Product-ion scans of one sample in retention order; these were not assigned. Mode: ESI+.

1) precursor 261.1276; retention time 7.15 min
(261.1304; 100), (259.1701; 6), (259.1141; 15), (239.0385; 5), (208.9087; 5), (199.1243; 7), (175.0838; 6), (166.0775; 6)
(158.9081; 9), (145.9633; 6), (131.0707; 6), (128.0329; 5), (112.9884; 5), (92.9549; 6)

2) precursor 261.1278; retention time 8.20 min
(261.1315; 100), (259.2026; 8), (259.1127; 5), (254.0280; 6), (231.9288; 8), (220.0250; 10), (219.9482; 8), (207.1293; 6)
(200.0357; 8), (161.1239; 7), (161.0304; 6), (160.9900; 6), (142.9781; 7), (128.9965; 8), (88.9972; 11), (78.9928; 8)

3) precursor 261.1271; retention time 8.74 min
(261.1308; 100), (259.1332; 6), (258.9591; 7), (254.9647; 8), (245.8191; 10), (205.9137; 8), (203.0505; 9), (198.9253; 9)
(196.9288; 6), (194.9510; 9), (180.9473; 7), (161.0607; 6), (158.9911; 6), (156.9299; 9), (143.9960; 9)

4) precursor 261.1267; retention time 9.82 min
(261.1306; 100), (236.8710; 8), (219.1016; 9), (218.9779; 11), (214.9352; 9), (212.8075; 9), (211.8707; 12), (196.8029; 7)
(187.0647; 10), (180.0006; 11), (170.0562; 9), (159.1164; 8), (153.1111; 12), (128.9466; 8), (123.0755; 8)

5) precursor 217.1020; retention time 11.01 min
(217.1050; 100), (204.9688; 7), (176.9647; 13), (176.9346; 7), (158.9781; 6), (108.8880; 6)

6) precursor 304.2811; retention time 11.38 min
(304.2835; 100), (302.1442; 4), (298.0413; 4), (286.2862; 4), (285.7730; 3), (285.0971; 3), (282.9069; 3), (282.0104; 5)
(280.8652; 4), (277.0258; 4), (274.0392; 4), (266.0947; 3), (263.8915; 3), (262.8805; 4), (258.1454; 4), (256.2610; 27)
(256.2271; 5), (248.0013; 3), (242.9931; 3), (227.2687; 3), (219.0540; 4), (205.7874; 3), (205.0827; 3), (201.0807; 3)
(200.8663; 3), (197.9910; 4), (197.7894; 3), (164.9250; 3), (155.0254; 4), (122.8987; 4), (122.0773; 3), (89.1077; 4)
(81.8806; 3), (65.0504; 4), (60.0396; 4)

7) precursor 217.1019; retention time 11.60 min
(217.1045; 100), (215.0926; 6), (201.1346; 4), (193.1012; 5), (189.0789; 5), (176.9692; 14), (168.9832; 4), (158.0186; 5)
(127.9720; 4), (125.9335; 5), (114.1081; 5), (109.9373; 5), (70.9980; 4)

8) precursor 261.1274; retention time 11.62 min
(261.1306; 100), (259.2213; 6), (249.0653; 5), (242.1131; 6), (205.9447; 5), (203.1778; 6), (199.8608; 7), (176.9719; 6)
(158.0136; 5), (143.9958; 6), (141.0424; 6), (120.0821; 5), (74.9972; 5)

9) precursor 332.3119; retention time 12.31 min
(332.3156; 100), (330.3066; 8), (330.1583; 7), (308.8606; 6), (303.8835; 6), (285.2947; 9), (284.2886; 17), (276.9066; 6)
(273.1274; 8), (266.2181; 6), (265.0924; 6), (254.9544; 9), (246.1056; 7), (243.1607; 6), (165.0861; 8), (163.9730; 8)
(143.1823; 6), (109.1290; 6)

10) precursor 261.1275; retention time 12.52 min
(261.1306; 100), (259.1830; 4), (259.1542; 5), (237.8860; 4), (236.1089; 5), (235.1984; 5), (234.2348; 4), (229.7724; 5)
(228.7448; 6), (227.1102; 4), (223.9300; 5), (217.9923; 5), (217.8660; 4), (207.0975; 4), (201.9005; 5), (177.9769; 5)
(176.2261; 6), (134.9476; 5), (120.1542; 4), (117.9348; 4), (116.0490; 5), (75.9690; 5)

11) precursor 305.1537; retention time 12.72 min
(305.1544; 100), (302.9271; 5), (286.9152; 6), (263.9073; 6), (262.8422; 6), (215.0694; 6), (185.1531; 10), (184.0309; 6)

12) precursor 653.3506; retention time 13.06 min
(440.2241; 2), (439.2001; 12), (438.1954; 24), (437.1932; 100), (437.0436; 3), (317.3598; 2)

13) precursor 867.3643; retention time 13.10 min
(822.0444; 5), (613.9089; 6), (556.7684; 6), (526.7932; 8), (457.1606; 7), (456.1532; 6), (455.1665; 15), (454.1750; 24)
(453.1666; 100), (437.1846; 11), (384.9603; 5), (374.7392; 6), (297.2690; 6), (288.0016; 7), (259.8273; 5), (74.9024; 7)

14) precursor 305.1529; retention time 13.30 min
(305.1567; 100), (303.1418; 6), (302.9187; 8), (291.3147; 7), (286.2414; 6), (281.9073; 7), (265.1155; 6), (263.9049; 5)
(262.1296; 8), (261.0898; 8), (257.1076; 5), (250.9883; 6), (208.8713; 6), (172.8603; 6), (162.9274; 7)

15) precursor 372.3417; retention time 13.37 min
(372.3469; 100), (361.1711; 4), (360.3847; 5), (357.1803; 5), (344.0440; 5), (329.1900; 5), (325.6822; 6), (324.8308; 4)
(324.7776; 7), (313.9863; 5), (302.9092; 5), (301.2007; 4), (291.0325; 6), (288.1231; 4), (284.2694; 14), (283.2606; 46)
(277.9278; 5), (272.8842; 5), (268.2681; 4), (267.0145; 8), (249.1092; 5), (239.9561; 6), (233.8752; 4), (232.9995; 5)
(227.7672; 4), (181.9469; 4), (147.0690; 4), (143.0015; 5), (95.0826; 6)

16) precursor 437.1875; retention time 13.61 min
(437.1896; 100), (435.2780; 13), (422.3266; 7), (421.3590; 6), (419.0893; 6), (412.8421; 5), (406.3529; 7), (401.4359; 5)
(397.8680; 6), (390.1798; 5), (387.9814; 6), (384.3167; 5), (383.3034; 6), (372.9272; 6), (368.8565; 6), (361.7998; 5)
(358.3705; 6), (357.3409; 4), (350.1996; 7), (318.3859; 6), (313.3242; 6), (303.1456; 7), (301.9305; 7), (245.9375; 5)
(216.9241; 9), (214.0288; 5), (211.8389; 6), (203.0220; 6), (161.0783; 5)

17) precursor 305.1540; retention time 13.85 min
(305.1565; 100), (303.1350; 6), (263.9049; 6), (230.0077; 6), (205.0888; 9), (139.0193; 7), (58.9635; 8)

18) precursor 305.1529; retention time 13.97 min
(305.1571; 100), (303.1414; 11), (299.8801; 2), (289.1351; 3), (280.8729; 2), (265.3073; 4), (263.9087; 2), (262.8589; 3)
(261.1321; 2), (257.1624; 3), (254.9966; 3), (241.9186; 3), (229.9539; 2), (222.8624; 3), (219.9395; 3), (219.8981; 3)
(217.8928; 3), (207.1523; 2), (203.8938; 2), (202.9004; 3), (193.8631; 3), (189.0849; 3), (169.8982; 3), (157.1196; 3)
(153.9227; 3), (93.9093; 3)

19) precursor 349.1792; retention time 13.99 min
(349.1832; 100), (347.1195; 6), (340.3593; 6), (331.1872; 8), (313.2505; 8), (311.3371; 5), (293.2171; 7), (269.1953; 6)
(260.1263; 5), (256.1037; 8), (230.9720; 10), (164.0908; 7)

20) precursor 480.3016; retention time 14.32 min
(478.2384; 4), (477.2815; 3), (463.4481; 4), (462.4257; 8), (461.4300; 12), (452.3823; 4), (443.1381; 4), (442.3131; 3)
(435.3213; 4), (423.3705; 3), (422.3607; 3), (419.0239; 3), (405.3784; 3), (371.2569; 3), (341.2977; 6), (340.2939; 25)
(339.2895; 100), (332.9131; 3), (327.2109; 4), (322.3308; 3), (321.3253; 7), (309.3136; 3), (309.1876; 3), (308.2924; 4)
(285.9923; 4), (265.1091; 4), (247.2395; 3), (225.1498; 3), (211.1210; 3), (186.8796; 3), (173.0881; 3), (173.0148; 3)
(149.1304; 3), (129.9883; 3), (125.0997; 4), (89.9780; 3)

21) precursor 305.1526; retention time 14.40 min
(303.2013; 48), (303.1349; 49), (291.1719; 50), (285.2824; 100), (264.9113; 51), (260.7939; 44), (229.8387; 52), (172.8629; 48)

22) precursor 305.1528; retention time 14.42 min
(303.2387; 83), (303.1382; 79), (302.1653; 88), (287.2758; 67), (266.2183; 98), (265.8629; 98), (264.9015; 92), (261.2150; 79)
(250.2256; 81), (245.8904; 81), (238.8906; 83), (237.8673; 81), (224.1383; 98), (220.9938; 79), (220.0067; 100), (214.0372; 98)
(201.8776; 77), (163.1052; 85), (159.8603; 100)

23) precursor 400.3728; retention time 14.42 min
(400.3764; 100), (397.3062; 5), (394.4644; 8), (383.3647; 9), (380.2690; 7), (379.3187; 8), (379.0706; 7), (373.2726; 8)
(370.2295; 8), (323.9389; 8), (314.1098; 7), (313.3026; 8), (312.2926; 19), (311.2943; 88), (307.8679; 9), (296.3001; 7)
(282.8236; 7), (201.9681; 7), (135.1186; 7), (131.0843; 8), (123.1195; 7), (93.0028; 9)

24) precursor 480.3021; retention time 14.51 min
(480.3050; 62), (464.2972; 4), (463.3017; 12), (462.4363; 5), (462.2950; 36), (461.4279; 9), (439.3080; 3), (421.8270; 3)
(421.3566; 8), (420.2575; 6), (419.2550; 13), (400.6710; 3), (350.2851; 3), (341.2975; 5), (340.2922; 21), (339.2888; 100)
(338.3236; 3), (337.3395; 3), (322.3363; 3), (315.9679; 3), (309.2996; 6), (309.0717; 3), (308.2915; 18), (291.7731; 3)
(265.2496; 5), (251.1615; 3), (225.1465; 3), (221.0233; 3), (217.0644; 3), (216.0623; 7), (175.8614; 3), (155.0094; 3)
(142.0268; 3), (128.9555; 3), (125.1084; 3), (98.9833; 4)

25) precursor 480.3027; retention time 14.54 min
(480.3061; 71), (478.7882; 3), (478.2299; 3), (464.3002; 4), (463.3025; 10), (462.2986; 42), (461.4283; 11), (461.0125; 3)
(450.2346; 3), (435.3090; 4), (420.9085; 3), (420.2612; 6), (419.2521; 10), (417.6807; 3), (409.2628; 3), (341.2954; 8)
(340.2916; 38), (339.2892; 100), (312.3209; 4), (309.2982; 5), (308.2920; 14), (275.0391; 3), (249.7822; 3), (222.8829; 4)
(216.0628; 7), (206.9057; 3), (206.8342; 4), (199.0630; 3), (198.0554; 3), (173.0737; 3), (173.0227; 5), (155.0104; 4)
(149.1243; 3), (135.1173; 3), (125.1086; 3), (108.9277; 3)

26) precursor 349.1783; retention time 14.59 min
(349.1832; 100), (347.2229; 8), (322.9120; 7), (316.2303; 8), (309.7444; 9), (307.2693; 15), (306.0146; 8), (295.0909; 7)
(291.1517; 12), (238.0887; 9), (114.9496; 10), (109.0981; 10)

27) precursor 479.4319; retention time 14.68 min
(479.4362; 100), (476.2731; 6), (463.4297; 6), (462.4355; 8), (462.2910; 7), (461.4250; 22), (455.9622; 6), (444.0855; 9)
(430.9265; 7), (425.0344; 7), (421.3522; 8), (377.7083; 5), (366.9018; 7), (366.7036; 6), (349.1690; 6), (347.7868; 5)
(340.2915; 12), (339.2797; 15), (324.3263; 6), (322.3244; 9), (321.3157; 6), (319.3098; 5), (311.1927; 6), (309.7654; 5)
(261.1487; 9), (213.0369; 6), (212.0504; 6), (199.0992; 7), (196.8588; 8), (185.2371; 6), (179.0006; 6), (162.8919; 7)
(159.1215; 6), (152.0760; 5), (125.1055; 14), (95.0603; 6)

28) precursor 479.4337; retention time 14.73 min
(479.4376; 100), (477.4256; 10), (465.2062; 7), (462.4307; 14), (461.4814; 8), (461.4306; 30), (437.1219; 6), (436.9763; 6)
(427.2372; 7), (423.3994; 6), (423.3707; 7), (423.0186; 7), (419.3343; 7), (418.3078; 6), (417.9456; 6), (413.3199; 6)
(391.0969; 6), (383.6619; 7), (379.9983; 6), (365.2192; 5), (349.3034; 7), (340.2932; 6), (339.2883; 6), (329.2704; 7)
(323.3454; 6), (322.3333; 6), (321.3237; 27), (321.2587; 7), (319.3103; 5), (310.8597; 5), (307.1058; 6), (271.7846; 6)
(249.0847; 7), (225.1425; 8), (187.0949; 5), (180.8938; 6)

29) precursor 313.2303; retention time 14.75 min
(311.1338; 64), (305.0830; 66), (283.8865; 100), (276.2657; 74), (275.0760; 92), (272.0409; 62), (271.1724; 84), (270.8539; 66)
(269.0357; 87), (264.2452; 84), (261.2481; 72), (242.7864; 57), (239.9570; 75), (235.1379; 87), (221.2788; 70), (217.1268; 82)
(203.9309; 69), (194.0961; 74), (193.1046; 69), (188.8032; 92), (185.9236; 77), (163.1490; 82), (158.8960; 69), (149.0591; 62)
(103.1023; 67), (91.8856; 70)

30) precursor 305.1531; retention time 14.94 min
(303.1486; 79), (302.9129; 88), (301.0522; 77), (285.2721; 90), (221.1477; 94), (206.9684; 100), (155.9239; 96), (149.0281; 81)
(46.9048; 75)

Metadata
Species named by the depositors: Microbial and fungal isolates from lichen
Instrument: maXis
Study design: Microbial isolates (bacteria, fungi, cyanobacteria) were cultured from a Peltigera hymenina lichen on different agar media and extracted for LC-MS/MS. The data were co-networked with lichen scrape spectra to assign molecules to producer microbes.
Preparation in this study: Agar plugs extracted with 4:1 ethyl acetate-methanol plus 0.1% TFA, sonicated, dried, resuspended in acetonitrile; UHPLC Kinetex C18 with water/acetonitrile formic acid gradient, maXis Q-TOF, ESI positive, data-dependent MS/MS.
Material: agar culture extract
Title: Lichen isolates
Accession: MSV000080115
